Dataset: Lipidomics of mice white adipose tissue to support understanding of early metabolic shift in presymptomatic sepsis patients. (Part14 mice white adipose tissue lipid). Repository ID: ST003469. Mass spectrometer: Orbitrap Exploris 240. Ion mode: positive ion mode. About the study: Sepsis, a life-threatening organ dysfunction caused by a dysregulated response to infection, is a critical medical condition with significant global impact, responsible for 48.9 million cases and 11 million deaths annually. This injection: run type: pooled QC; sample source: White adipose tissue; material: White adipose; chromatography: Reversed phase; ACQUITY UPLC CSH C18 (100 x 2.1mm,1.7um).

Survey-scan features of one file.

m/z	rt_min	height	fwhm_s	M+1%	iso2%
431.068	3.46	1.8e7	4	39	22
656.226	3.46	1.7e7	4	58	-
611.168	3.46	8.4e6	4	-	-
538.145	3.47	3.4e7	4	49	33
521.118	3.47	1.6e7	4	47	29
630.172	3.48	1.1e8	3	60	44
595.135	3.48	2.6e7	3	58	41
658.203	3.48	2.6e7	4	57	41
635.128	3.48	1.0e7	4	61	44
690.140	3.55	8.3e6	3	63	48
538.144	3.59	4.8e8	4	50	35
521.118	3.59	3.8e8	4	50	33
566.176	3.59	3.2e7	4	50	33
299.062	3.59	1.9e7	5	-	-
223.064	3.59	1.1e7	5	-	-
478.178	3.64	9.1e6	4	40	27
355.070	3.64	8.4e6	4	30	17
532.391	3.71	2.6e7	3	34	-
540.426	3.71	1.2e7	5	39	-
707.169	3.74	1.8e7	6	69	66
734.242	3.74	1.1e7	9	39	-
730.245	3.76	1.1e8	9	66	51
668.177	3.76	6.2e7	6	66	28
429.089	3.76	3.4e7	4	36	35
703.150	3.76	2.2e7	6	-	-
704.147	3.76	1.8e7	6	38	-
702.214	3.77	5.2e9	6	67	51
445.120	3.77	9.9e7	5	41	25
667.177	3.77	8.8e7	6	-	-
371.101	3.77	8.1e7	5	31	16
202.078	3.77	6.5e7	4	11	-
685.187	3.77	6.4e7	5	56	44
355.070	3.77	4.4e7	4	26	23
223.064	3.77	4.2e7	6	-	-
297.082	3.77	2.0e7	6	23	17
299.062	3.77	1.8e7	5	26	-
225.043	3.77	1.5e7	4	-	-
359.028	3.77	1.5e7	4	27	-
703.111	3.77	1.0e7	6	-	-
519.139	3.77	1.0e7	5	52	-
285.010	3.77	9.5e6	4	-	-
315.093	3.78	2.5e7	6	31	16
723.142	3.78	1.8e7	8	56	50
463.131	3.78	1.6e7	6	37	25
203.086	3.78	1.5e7	5	-	-
593.158	3.80	4.5e7	5	52	38
758.275	3.80	3.0e7	7	69	49
744.263	3.80	1.8e7	8	75	50
628.195	3.81	3.6e7	6	56	37
733.243	3.81	2.5e7	9	-	-
521.118	3.82	9.9e6	4	44	24
688.162	3.97	7.2e7	5	64	49
669.155	4.06	2.0e7	4	61	47
732.222	4.06	2.0e7	5	69	55
706.191	4.06	1.3e7	3	44	17
822.147	4.06	1.3e7	5	73	60
852.230	4.11	1.0e7	5	78	68
667.177	4.14	8.0e7	4	67	48
595.137	4.14	2.2e7	4	53	40
730.245	4.14	1.7e7	5	-	-
706.211	4.14	1.2e7	5	31	12
505.087	4.14	9.2e6	4	43	29
519.139	4.17	1.6e8	5	48	32
503.107	4.17	1.1e7	5	52	33
299.062	4.17	8.8e6	5	-	-
596.223	4.18	1.2e9	5	56	38
624.254	4.18	3.4e7	5	50	38
202.078	4.18	1.1e7	5	12	-
822.147	4.21	1.0e7	4	69	66
642.211	4.22	1.7e7	4	57	42
730.245	4.29	2.2e7	3	68	50
762.180	4.37	2.3e8	7	70	59
822.147	4.40	1.5e7	5	69	63
790.212	4.42	1.9e7	7	70	57
780.191	4.44	1.6e7	5	69	55
667.177	4.44	1.4e7	6	63	45
552.197	4.48	2.0e8	5	52	35
371.101	4.48	4.0e7	5	29	17
445.120	4.48	1.5e7	5	40	24
612.163	4.58	8.3e8	5	58	44
595.137	4.58	4.3e7	5	52	39
640.195	4.58	1.8e7	5	55	39
714.507	4.71	1.4e7	5	46	12
552.197	4.72	5.1e7	4	51	31
804.264	4.75	1.0e8	10	-	-
806.263	4.75	6.2e7	10	49	22
777.159	4.76	1.7e7	6	-	-
799.161	4.76	1.3e7	8	-	-
389.112	4.76	1.3e7	6	35	-
202.078	4.78	5.8e7	6	12	-
299.062	4.78	2.4e7	6	19	11
797.161	4.78	2.0e7	9	-	-
429.089	4.78	1.4e7	5	37	21
203.086	4.78	1.3e7	6	-	-
225.043	4.78	1.1e7	5	-	-
223.064	4.78	1.0e7	5	-	-
519.139	4.78	9.1e6	5	-	-
776.233	4.79	5.3e9	6	73	61
741.195	4.79	8.3e7	6	68	56
371.101	4.79	3.9e7	5	35	17
355.070	4.79	3.2e7	6	31	20
777.138	4.79	2.5e7	6	-	-
445.120	4.79	2.4e7	7	47	-
778.137	4.79	2.0e7	7	55	20
778.156	4.79	1.7e7	8	50	-
359.029	4.79	1.4e7	6	-	-
803.245	4.79	8.4e6	7	-	-
781.187	4.80	1.9e7	5	80	62
798.162	4.80	1.7e7	8	-	-
503.107	4.80	1.2e7	5	31	27
817.259	4.80	8.7e6	6	-	-
805.265	4.81	7.0e7	10	-	-
818.282	4.81	2.1e7	10	80	-
832.295	4.82	3.8e7	10	73	58
670.468	4.83	1.6e7	5	43	-
835.293	4.84	1.2e7	10	53	-
820.281	4.84	1.2e7	10	49	-
726.530	4.85	1.6e7	4	45	13
552.197	4.88	3.0e7	5	52	34
762.180	4.95	3.3e8	5	70	59
745.154	4.95	1.3e7	5	68	60
790.211	4.95	1.0e7	6	68	58
702.214	4.97	1.5e7	50	-	-
836.199	4.99	2.3e7	5	74	61
519.139	5.02	1.6e7	5	47	31
568.457	5.04	1.0e7	5	39	10
686.183	5.28	3.4e7	5	64	49
669.155	5.28	1.1e7	5	64	55
790.212	5.32	4.5e7	6	78	61
762.180	5.33	3.2e8	5	71	58
783.110	5.33	8.6e6	7	71	68
804.226	5.34	1.1e7	6	71	54
612.200	5.37	1.1e7	7	55	38
698.273	5.44	3.7e7	6	67	48
670.242	5.45	1.5e9	6	62	47
593.158	5.45	4.7e7	5	-	-
594.158	5.45	3.0e7	5	-	-
912.197	5.45	2.8e7	6	73	66
595.156	5.45	1.9e7	5	41	17
355.070	5.45	1.5e7	5	28	17
202.078	5.45	1.1e7	6	12	-
716.229	5.49	1.3e7	5	65	54
790.212	5.57	2.8e7	6	74	58
762.180	5.58	7.4e7	5	72	58
818.242	5.58	9.8e6	6	72	59
912.197	5.70	3.8e7	7	86	78
612.200	5.70	1.5e7	7	54	39
968.260	5.70	1.2e7	7	82	75
940.229	5.71	1.3e7	7	84	75
686.182	5.78	5.5e8	6	64	50
742.245	5.78	4.1e7	6	71	51
836.199	5.80	3.4e7	6	79	68
940.228	5.86	2.0e7	6	80	71
912.197	5.87	6.9e7	6	83	74
968.260	5.87	2.4e7	7	85	79
371.101	5.90	2.0e7	6	28	17
626.216	5.91	3.7e8	6	61	45
654.247	5.91	1.3e7	6	58	43
790.212	6.00	1.1e7	6	73	58
762.180	6.01	7.6e7	6	72	59
593.158	6.02	3.2e7	6	58	42
756.554	6.02	1.2e7	8	45	13
670.242	6.02	1.0e7	7	63	-
702.214	6.10	3.4e7	5	63	50
686.186	6.10	1.4e7	5	-	-
685.187	6.11	1.7e7	5	-	-
687.185	6.11	1.1e7	5	-	-
806.570	6.11	9.8e6	7	53	18
595.136	6.12	9.8e6	5	61	48
906.314	6.14	4.6e7	10	85	77
892.299	6.15	2.1e7	11	84	75
871.179	6.15	1.5e7	10	-	-
857.201	6.17	9.8e6	6	52	-
355.070	6.18	2.7e7	7	28	20
359.029	6.18	1.5e7	7	27	-
445.120	6.18	1.3e7	6	33	22
285.010	6.18	9.0e6	6	-	-
850.252	6.19	4.1e9	8	81	69
878.283	6.19	8.4e7	12	85	70
851.166	6.19	1.9e7	10	-	-
852.166	6.19	1.6e7	8	61	-
371.101	6.19	1.6e7	8	37	22
872.182	6.19	1.3e7	10	-	-
202.078	6.20	4.5e7	7	11	-
815.214	6.20	3.7e7	8	-	-
816.214	6.20	3.1e7	7	80	47
299.062	6.20	1.6e7	8	31	-
873.179	6.20	1.2e7	10	60	31
268.978	6.20	1.0e7	8	-	-
203.086	6.20	9.2e6	7	-	-
891.277	6.21	8.6e6	8	-	-
910.312	6.23	9.0e6	10	-	-
564.251	6.27	1.3e7	5	43	34
626.216	6.30	5.1e7	6	56	38
595.137	6.33	5.8e7	6	54	41
702.214	6.34	2.6e8	6	67	50
685.187	6.34	6.3e7	6	-	-
686.188	6.34	4.5e7	6	-	-
687.186	6.34	3.4e7	6	42	22
730.245	6.34	2.2e7	7	65	49
756.554	6.35	1.5e7	8	46	14
836.199	6.37	4.7e7	7	78	65
819.173	6.37	1.0e7	6	76	60
782.569	6.38	3.4e7	7	47	14
912.197	6.38	1.5e7	6	81	72
698.499	6.39	1.2e7	6	49	13
754.562	6.39	1.2e7	6	59	-
626.216	6.50	4.0e7	8	56	37
760.201	6.50	1.1e7	5	71	54
202.078	6.56	9.2e6	9	15	-
595.137	6.58	1.5e8	7	57	39
667.177	6.58	7.2e7	7	64	49
685.187	6.58	3.9e7	7	63	51
723.143	6.58	1.1e7	10	62	60
579.106	6.58	1.1e7	7	55	33
702.214	6.59	7.9e8	7	66	51
730.245	6.59	5.2e7	10	64	51
707.169	6.59	1.4e7	10	69	52
651.145	6.59	1.4e7	7	62	50
728.230	6.59	1.3e7	6	66	-
744.260	6.60	1.5e7	12	68	52
563.074	6.60	1.5e7	7	-	-
756.554	6.67	5.4e7	8	48	13
646.481	6.69	1.0e7	5	39	9
744.554	6.71	9.4e6	7	48	13
696.497	6.74	2.6e7	6	45	12
782.570	6.74	1.4e7	9	49	13
703.575	6.76	1.1e8	7	45	11
836.199	6.80	1.4e7	7	79	66
806.570	6.88	5.4e7	8	52	19
912.197	6.89	1.7e7	23	82	71
940.228	6.89	9.1e6	10	89	74
772.292	7.19	4.3e7	7	75	56
800.322	7.20	9.5e6	8	75	55
744.260	7.21	1.2e9	7	69	54
667.177	7.21	1.6e7	7	63	49
202.078	7.21	1.0e7	8	9	-
732.554	7.23	9.8e7	10	45	13
790.247	7.24	8.9e6	7	75	56
536.165	7.25	2.4e7	7	50	34
760.201	7.26	1.8e7	7	69	57
782.569	7.38	2.0e8	7	50	14
764.523	7.38	9.8e6	7	52	17
760.201	7.54	2.1e8	8	71	58
816.264	7.54	1.8e7	8	72	-
880.262	7.56	4.0e7	9	86	68
852.230	7.58	1.7e8	7	78	69
908.293	7.58	3.0e7	8	80	72
817.194	7.58	2.3e7	7	75	59
836.199	7.58	1.9e7	7	72	64
894.277	7.58	1.6e7	9	84	73
857.185	7.58	1.2e7	8	73	71
873.160	7.58	9.8e6	9	80	69
686.219	7.59	1.1e7	9	68	56
808.585	7.61	3.8e7	12	52	15
669.156	7.68	2.0e7	8	65	46
818.273	7.68	1.2e7	18	76	62
758.569	7.70	3.0e8	9	47	12
776.232	7.70	1.7e8	8	75	59
741.195	7.70	1.0e8	8	71	56
804.264	7.73	3.9e7	9	76	61
700.234	7.87	2.9e8	8	67	52
728.266	7.88	1.3e7	8	68	50
852.230	7.91	1.5e7	8	84	69
784.585	7.94	9.1e7	10	49	14
740.522	7.95	9.4e6	8	47	15
980.333	8.03	6.9e7	11	-	-
984.331	8.03	1.9e7	10	52	-
969.319	8.03	8.8e6	12	56	-
945.199	8.05	1.5e7	10	77	88
815.214	8.05	1.2e7	11	-	-
981.334	8.06	6.4e7	11	84	-
931.267	8.06	3.9e7	10	-	-
924.366	8.06	2.2e7	10	70	-
967.319	8.06	1.8e7	12	-	-
892.231	8.06	1.1e7	8	53	32
299.062	8.06	1.1e7	10	-	-
952.301	8.08	8.5e7	11	91	81
202.078	8.09	3.8e7	10	-	-
890.234	8.09	1.6e7	9	-	-
203.086	8.09	9.5e6	8	-	-
924.271	8.10	3.1e9	10	87	79
983.332	8.10	3.1e7	11	-	-
966.316	8.10	1.9e7	12	-	-
355.070	8.10	1.7e7	9	37	20
968.320	8.10	1.5e7	12	-	-
925.173	8.10	1.4e7	8	94	53
371.101	8.10	9.7e6	9	35	-
850.251	8.11	4.3e7	10	70	-
743.174	8.11	1.7e7	8	64	51
891.233	8.11	1.7e7	8	-	-
359.028	8.11	1.4e7	10	28	23
932.269	8.11	1.1e7	10	34	-
816.214	8.11	8.7e6	10	-	-
889.233	8.12	1.9e7	9	-	-
957.298	8.12	9.2e6	11	-	-
653.125	8.13	8.6e6	6	47	36
926.364	8.15	1.4e7	10	50	-
758.570	8.18	6.8e7	9	47	13
716.559	8.20	1.1e7	9	-	-
766.538	8.20	8.3e6	10	57	14
908.293	8.21	5.4e7	8	82	69
852.230	8.22	1.4e8	8	80	66
753.613	8.22	6.5e7	9	44	11
817.193	8.22	1.9e7	8	-	-
818.194	8.22	1.6e7	7	73	38
894.278	8.22	1.6e7	9	73	64
857.185	8.22	1.4e7	8	68	64
880.262	8.23	3.3e7	10	81	69
873.160	8.24	1.0e7	9	77	69
784.585	8.27	3.1e7	15	50	14
716.522	8.29	1.1e7	8	44	-
746.570	8.30	2.7e7	10	46	13
766.575	8.30	1.5e7	9	53	14
741.195	8.31	9.0e6	8	69	49
776.232	8.32	2.7e7	9	73	58
748.528	8.36	2.2e7	8	51	14
910.218	8.37	1.4e7	8	84	75
700.235	8.40	1.9e7	8	63	42
638.270	8.51	2.1e7	8	55	37
742.538	8.55	1.2e7	9	44	12
954.154	8.73	1.9e7	9	89	84
700.235	8.75	1.4e7	15	67	47
1161.234	8.98	1.0e7	10	101	67
632.525	9.01	3.6e7	8	44	10
1104.171	9.01	2.9e7	11	102	99
637.480	9.01	1.8e7	8	45	9
653.454	9.01	1.2e7	8	43	15
1160.233	9.01	9.9e6	10	-	-
724.528	9.06	3.2e7	10	46	12
810.601	9.07	8.7e6	10	53	16
1046.203	9.11	1.5e7	14	-	-
891.212	9.11	1.3e7	9	85	78
954.281	9.11	9.7e6	8	86	76
928.249	9.12	1.3e7	9	55	29
834.601	9.13	1.9e7	10	54	18
1044.204	9.14	1.5e7	14	98	-
1047.203	9.14	9.3e6	14	55	-
734.569	9.26	6.0e7	10	45	12
1104.171	9.52	9.7e6	11	95	-
782.567	9.54	2.3e7	11	50	13
202.078	9.55	1.4e7	8	12	-
818.279	9.57	8.3e8	9	76	62
760.585	9.57	8.3e8	10	46	13
741.195	9.57	8.4e6	8	66	52
846.311	9.59	1.9e7	11	71	62
610.184	9.61	5.0e7	9	59	43
926.250	9.61	2.3e7	12	80	77
538.519	9.78	1.1e7	9	40	-
1104.171	9.79	1.3e7	10	99	97
924.270	9.83	1.7e7	14	90	-
792.554	9.83	1.2e7	10	52	-
810.601	9.84	1.4e8	10	53	15
786.601	9.85	8.1e7	12	50	14
834.220	9.90	8.5e7	9	81	66
890.283	9.90	8.5e6	10	75	65
894.187	9.91	2.1e8	10	83	77
922.218	9.91	3.0e7	11	-	-
936.234	9.91	1.2e7	11	-	-
937.234	9.92	1.1e7	10	88	52
950.249	9.93	1.1e7	10	84	79
923.219	9.94	2.6e7	11	87	49
1012.268	10.18	1.5e7	11	94	88
984.237	10.22	7.0e7	10	89	86
786.601	10.26	3.8e8	10	49	13
808.583	10.26	1.0e7	9	54	-
1044.204	10.33	6.9e7	10	97	95
718.538	10.33	1.4e7	10	48	14
812.616	10.33	9.1e6	12	47	16
629.454	10.34	1.4e7	7	40	15
1100.267	10.34	1.2e7	9	102	99
608.525	10.36	5.7e7	8	40	9
613.480	10.36	2.6e7	7	39	9
1072.234	10.37	8.8e6	8	95	94
774.253	10.44	1.3e8	8	71	56
862.252	10.44	1.4e7	9	72	61
1105.172	10.44	8.4e6	9	81	58
834.220	10.48	2.1e8	11	78	66
818.194	10.48	1.7e7	11	-	-
819.192	10.52	1.2e7	10	-	-
817.193	10.53	2.1e7	10	-	-
1006.290	10.54	1.3e7	12	30	-
355.070	10.55	1.2e7	11	32	25
963.253	10.55	1.1e7	8	-	-
998.289	10.56	2.2e9	12	96	88
1019.218	10.56	1.2e7	12	85	90
999.180	10.56	1.1e7	12	98	57
964.254	10.56	1.1e7	10	86	51
299.062	10.56	8.6e6	13	23	24
1054.352	10.57	6.1e7	12	100	94
1040.334	10.57	1.6e7	14	99	-
999.427	10.57	1.5e7	12	89	51
202.078	10.58	3.2e7	12	-	-
359.028	10.58	9.5e6	12	-	-
1000.397	10.58	9.1e6	12	-	-
999.398	10.58	9.0e6	12	-	-
203.086	10.58	8.4e6	10	-	-
1027.321	10.59	5.3e7	16	96	57
1026.320	10.59	5.1e7	16	-	-
1043.338	10.61	8.6e6	14	68	30
